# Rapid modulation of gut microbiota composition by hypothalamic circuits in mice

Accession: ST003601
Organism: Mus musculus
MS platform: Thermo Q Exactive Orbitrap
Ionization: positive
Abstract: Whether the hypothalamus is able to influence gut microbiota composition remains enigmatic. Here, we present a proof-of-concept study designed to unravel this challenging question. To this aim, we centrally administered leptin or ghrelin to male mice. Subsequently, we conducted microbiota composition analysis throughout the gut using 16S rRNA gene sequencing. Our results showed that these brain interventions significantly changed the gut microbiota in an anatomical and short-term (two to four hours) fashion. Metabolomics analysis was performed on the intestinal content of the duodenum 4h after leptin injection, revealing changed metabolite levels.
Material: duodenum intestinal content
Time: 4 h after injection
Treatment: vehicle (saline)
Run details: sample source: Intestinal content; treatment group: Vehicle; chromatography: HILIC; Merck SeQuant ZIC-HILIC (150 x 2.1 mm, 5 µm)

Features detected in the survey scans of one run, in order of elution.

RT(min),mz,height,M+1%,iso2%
0.21,96.0637,4.1e5,-,-
0.21,81.0423,1.1e5,-,-
0.27,81.0251,5.2e4,-,-
0.43,83.0579,4.6e5,-,-
0.43,79.9898,4.1e5,-,-
0.43,76.0394,3.8e5,-,-
0.43,95.0572,5.9e4,-,-
0.54,123.0997,5.3e4,-,-
0.60,105.0423,9.6e5,-,-
0.60,64.0160,8.9e5,-,-
0.60,95.0636,5.1e4,-,-
0.65,87.0552,3.2e4,-,-
0.65,103.0947,2.8e4,-,-
0.70,95.0578,5.3e4,-,-
0.70,114.0630,5.2e4,-,-
0.70,81.0259,2.9e4,-,-
0.87,896.7695,1.6e5,-,-
0.93,369.3513,8.5e5,24,-
0.93,372.3106,7.6e5,-,-
0.93,355.2840,3.7e5,-,-
0.93,354.3364,2.1e5,-,-
0.93,898.7825,8.2e4,-,-
0.99,171.1492,1.5e6,-,-
0.99,207.1591,1.3e6,-,-
0.99,224.1856,9.8e5,-,-
0.99,180.1017,7.8e5,-,-
0.99,251.1851,5.7e5,-,-
0.99,139.1118,5.7e5,-,-
0.99,212.1281,5.3e5,-,-
0.99,83.0579,5.1e5,-,-
0.99,339.2529,3.3e5,-,-
0.99,210.1125,3.2e5,-,-
0.99,168.1019,3.2e5,-,-
0.99,157.1224,3.0e5,-,-
0.99,102.0549,2.6e5,-,-
0.99,389.2544,2.2e5,-,-
0.99,351.2164,2.1e5,-,-
0.99,226.1648,2.0e5,-,-
0.99,684.5583,1.9e5,-,-
0.99,83.0496,1.6e5,-,-
0.99,239.1640,1.6e5,-,-
0.99,237.1484,1.4e5,-,-
0.99,209.1382,1.3e5,-,-
0.99,143.1067,1.2e5,-,-
0.99,386.2534,1.2e5,-,-
0.99,300.2892,1.1e5,-,-
0.99,304.1745,1.0e5,-,-
0.99,165.1122,1.0e5,-,-
0.99,175.1324,9.3e4,-,-
0.99,136.0757,5.7e4,-,-
1.04,149.0743,1.5e6,-,-
1.04,342.2384,1.1e6,-,-
1.04,256.1752,1.1e6,-,-
1.04,84.0574,1.0e6,-,-
1.04,60.0447,9.8e5,-,-
1.04,261.1265,9.0e5,-,-
1.04,291.1700,8.5e5,-,-
1.04,300.2014,6.0e5,-,-
1.04,61.0399,5.3e5,-,-
1.04,130.0499,4.5e5,-,-
1.04,344.2276,3.8e5,-,-
1.04,282.1182,3.3e5,-,-
1.04,388.2537,2.8e5,-,-
1.04,229.1545,2.5e5,-,-
1.04,520.3310,2.3e5,-,-
1.04,746.5684,2.1e5,-,-
1.04,186.1489,1.9e5,-,-
1.04,285.2169,1.7e5,-,-
1.04,259.1650,1.6e5,-,-
1.04,208.1332,1.5e5,-,-
1.04,872.7687,1.4e5,47,-
1.04,154.0862,1.4e5,-,-
1.04,324.2896,1.2e5,-,-
1.04,283.1748,1.1e5,-,-
1.04,102.0662,9.2e4,-,-
1.04,377.3237,7.9e4,-,-
1.10,219.0797,6.1e5,-,-
1.10,385.2441,3.0e5,-,-
1.10,181.1334,1.8e5,-,-
1.10,200.1281,1.2e5,-,-
1.10,223.1692,1.2e5,-,-
1.15,201.1233,1.5e6,-,-
1.15,192.1382,6.3e5,-,-
1.15,144.1019,4.8e5,-,-
1.15,136.1121,4.2e5,-,-
1.15,172.1331,1.6e5,-,-
1.15,296.1347,7.4e4,-,-
1.21,217.1181,3.7e5,-,-
1.21,174.1277,2.0e5,-,-
1.21,150.0914,1.4e5,-,-
1.21,166.1225,8.9e4,-,-
1.21,108.0808,8.7e4,-,-
1.21,167.1178,7.0e4,-,-
1.21,222.1488,4.7e4,-,-
1.26,593.3330,1.5e6,35,-
1.26,71.0605,3.1e5,-,-
1.26,123.0856,2.3e5,-,-
1.26,128.1070,1.7e5,-,-
1.26,111.0917,1.4e5,-,-
1.26,278.1591,1.4e5,-,-
1.26,130.0612,9.7e4,-,-
1.26,112.0870,6.2e4,-,-
1.32,158.0964,1.1e6,-,-
1.32,533.3255,1.0e6,28,-
1.32,268.1540,6.4e5,-,-
1.32,180.1017,5.8e5,-,-
1.32,305.1856,5.2e5,-,-
1.32,326.2166,5.1e5,-,-
1.32,228.1592,5.0e5,-,-
1.32,244.1541,4.6e5,-,-
1.32,230.1385,4.6e5,-,-
1.32,174.1124,4.1e5,-,-
1.32,196.1331,4.0e5,-,-
1.32,303.1688,3.7e5,-,-
1.32,114.0914,3.7e5,-,-
1.32,371.2422,3.2e5,-,-
1.32,357.2629,2.4e5,-,-
1.32,353.2317,2.4e5,-,-
1.32,389.2531,2.0e5,-,-
1.32,202.1436,2.0e5,-,-
1.32,138.0913,1.9e5,-,-
1.32,375.2738,1.7e5,-,-
1.32,516.2992,1.6e5,-,-
1.32,335.2209,1.0e5,-,-
1.32,213.1233,9.6e4,-,-
1.32,164.1070,8.6e4,-,-
1.32,100.1120,8.1e4,-,-
1.32,240.1230,7.2e4,-,-
1.32,302.1958,6.0e4,-,-
1.32,116.1071,4.5e4,-,-
1.37,116.0706,1.7e6,5,-
1.37,242.1384,1.3e6,-,-
1.37,88.0757,4.0e5,-,-
1.37,105.0424,3.9e5,-,-
1.37,67.0418,3.7e5,-,-
1.37,60.0810,3.4e5,-,-
1.37,339.2525,2.8e5,-,-
1.37,79.9898,2.4e5,-,-
1.37,284.1489,1.8e5,-,-
1.37,144.0808,1.8e5,-,-
1.37,188.1281,1.6e5,-,-
1.37,341.2070,7.8e4,-,-
1.37,502.4976,7.6e4,-,-
1.37,267.1715,6.1e4,-,-
1.37,123.0996,5.4e4,-,-
1.37,137.0710,4.8e4,-,-
1.43,130.1590,1.8e6,-,-
1.43,84.0807,1.7e6,-,-
1.43,151.0964,9.7e5,-,-
1.43,104.0706,8.4e5,-,-
1.43,168.1230,7.5e5,-,-
1.43,249.1153,6.6e5,-,-
1.43,258.1697,4.2e5,-,-
1.43,346.1786,4.2e5,-,-
1.43,186.1124,4.1e5,-,-
1.43,83.0582,4.1e5,-,-
1.43,64.0160,3.8e5,-,-
1.43,98.0600,3.6e5,-,-
1.43,214.1070,2.8e5,-,-
1.43,120.0652,2.2e5,-,-
1.43,369.3510,1.1e5,-,-
1.43,89.0596,8.7e4,-,-
1.43,374.1987,7.8e4,-,-
1.48,239.1487,1.4e6,-,-
1.48,238.1436,1.2e6,-,-
1.48,300.2013,1.0e6,-,-
1.48,360.1944,9.9e5,-,-
1.48,60.0447,8.9e5,-,-
1.48,245.1494,7.3e5,-,-
1.48,160.0968,6.0e5,-,-
1.48,273.1805,5.7e5,-,-
1.48,483.3521,5.6e5,-,-
1.48,297.1443,5.2e5,-,-
1.48,455.3225,4.5e5,-,-
1.48,212.1280,4.4e5,-,-
1.48,259.1651,2.5e5,-,-
1.48,146.0813,2.5e5,-,-
1.48,392.2175,2.2e5,-,-
1.48,321.1727,1.9e5,-,-
1.48,167.0815,1.5e5,-,-
1.48,272.1488,1.4e5,-,-
1.48,101.0709,1.2e5,-,-
1.48,234.1335,1.2e5,-,-
1.48,235.1691,5.8e4,-,-
1.54,119.0605,1.7e6,10,-
1.54,356.2538,1.6e6,-,-
1.54,328.2226,1.4e6,15,-
1.54,372.2488,1.3e6,-,-
1.54,112.0757,1.1e6,-,-
1.54,344.2612,9.9e5,-,-
1.54,344.2175,9.1e5,-,-
1.54,344.2276,8.2e5,-,-
1.54,164.0817,7.8e5,-,-
1.54,215.1388,7.2e5,-,-
1.54,441.3068,6.9e5,-,-
1.54,115.0501,4.4e5,-,-
1.54,376.2227,4.1e5,-,-
1.54,231.1337,3.4e5,-,-
1.54,89.0709,1.2e5,-,-
1.54,95.0631,9.6e4,-,-
